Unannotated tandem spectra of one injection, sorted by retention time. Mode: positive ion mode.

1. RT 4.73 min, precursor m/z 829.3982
Large at m/z 560.2585 561.2687 829.4056.
Medium at m/z 462.2551 463.2627 480.2654 521.2793 538.2720 554.2484 555.2724 562.2520 571.2173 706.6269 707.1307 733.2063 762.2126 786.2451 801.2412 822.8782 825.6343.
Small at m/z 277.1118 554.2099 560.1966 564.5792 578.2919 690.1397 780.9736.

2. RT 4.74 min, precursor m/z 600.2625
Large at m/z 554.2436.
Medium at m/z 554.7417 555.1424 555.2488 556.2484 563.2497 572.2532.
Small at m/z 516.4795 520.2756 538.2357 538.2936 546.2362 555.7398 558.2510 563.7782.

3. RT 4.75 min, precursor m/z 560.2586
Large at m/z 560.2609.
Medium at m/z 554.2452 558.2413.
Small at m/z 147.9967 221.9419 223.1665 242.0123 256.1838 296.2452 337.2529 360.9843 378.8694 414.1281 416.1452 420.6563 500.2011 504.1991 506.2216 507.2198 512.2296 516.1831 517.1901 518.2274 522.2416 524.2360 525.2494 534.2095 536.2395 537.2294 538.2361 538.2710 540.2338 552.2207 555.2520 556.2444 557.2438.

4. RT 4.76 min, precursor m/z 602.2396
Large at m/z 554.2454.
Medium at m/z 554.7473 555.2441 556.2538 557.2397 563.2656 572.2371 572.2638.
Small at m/z 86.1022 534.1930 558.2410 573.2960 574.2628.

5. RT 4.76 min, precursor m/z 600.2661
Large at m/z 554.2460 555.2424.
Medium at m/z 554.7479 556.2563 563.2486 572.2435.
Small at m/z 251.1691 420.6774 553.1723 553.7416 558.2443 560.2486 563.7369 563.7728 567.5833 574.2526 575.2286.

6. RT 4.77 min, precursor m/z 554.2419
Large at m/z 554.2425.
Medium at m/z 536.2327.
Small at m/z 148.0063 337.2537 395.2557 413.2646 484.2481 485.2526 500.2083 502.2510 503.2540 516.1854 518.2191 519.2320 520.2689 537.2348 538.2361 538.2772 552.2276.

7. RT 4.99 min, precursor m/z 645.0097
Large at m/z 554.2427 555.2404.
Medium at m/z 224.9947 311.2422 380.9943 434.3141 487.5780 496.7217 498.2366 519.8578 555.4039 557.1252 572.2416 573.2470 584.9315 613.2460 620.2785.

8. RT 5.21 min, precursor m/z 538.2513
Large at m/z 148.0055 520.2418 538.2505.
Medium at m/z 150.0047 337.2533 359.2343 396.2599 413.2628 484.2465 502.2549 503.2684 504.2737 521.2455.
Small at m/z 109.1066 123.0538 321.9066 389.7413 398.0328 410.8484 414.2882 434.9286 442.4879 448.2463 465.1945 466.2580 474.7604 486.2533 520.5483 529.8354.

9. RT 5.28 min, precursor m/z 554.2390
Large at m/z 554.2465.
Medium at m/z 144.1027 518.1971 518.2260 536.2419 537.2418 552.2106.
Small at m/z 134.9967 174.0079 175.0293 181.0234 223.9752 248.2013 256.9875 276.9035 278.9789 314.9626 337.2242 338.9560 359.3382 367.2011 388.8958 426.1487 436.8433 439.3308 444.2867 458.8303 466.8167 500.2166 516.1906 519.2159 520.2402 520.2761 522.2110 538.2474 545.7357.

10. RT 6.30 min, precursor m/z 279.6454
Large at m/z 104.1114 125.0039 184.0746 216.9786 240.0981.
Medium at m/z 86.1023 95.0892 104.0914 112.9943 118.9264 131.0035 136.9320 148.0028 162.9498 163.0164 165.0116 181.0233 185.0772 185.9304 190.9619 195.9152 201.9184 203.9396 213.9198 224.1104 257.1043.
Small at m/z 128.9892 146.9977 166.9463 167.0295 174.0110 203.0567 206.0856 210.9674 215.9369 220.9379.

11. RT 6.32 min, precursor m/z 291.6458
Large at m/z 184.0752 216.9746.
Medium at m/z 86.0971 98.9823 104.1116 112.9968 116.9873 123.0212 125.0033 136.9345 149.0136 151.0289 162.9460 180.9590 181.0307 190.9626 192.9492 194.9447 195.0690 198.9657 211.0430 211.0631 216.9223 221.0443 224.1085 228.9772 229.0750 234.9858 240.0988 243.9452 244.0199 246.9893 249.0561 258.0335 269.1055.
Small at m/z 105.0748.

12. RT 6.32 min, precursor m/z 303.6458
Large at m/z 125.0041 184.0746 240.1003.
Medium at m/z 86.1050 88.0827 91.0609 97.9730 98.9877 104.1108 104.9992 106.0900 111.0139 123.0104 131.0036 132.9995 133.1026 148.9477 151.0402 169.0573 179.0192 181.0276 185.0765 187.0309 190.9604 195.0698 209.0507 216.9757 228.8833 228.9792 229.0776 241.0707 246.9861 255.0826 261.0872 263.9027 264.9113.

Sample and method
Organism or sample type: Mus musculus
Instrument: maXis 4G
Preparation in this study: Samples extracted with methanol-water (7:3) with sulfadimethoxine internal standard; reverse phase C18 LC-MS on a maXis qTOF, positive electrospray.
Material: gallbladder
Extract: methanol-water (7:3)
Treatment: PLT bile acid gavage
Study: Bile acids gavage experiment
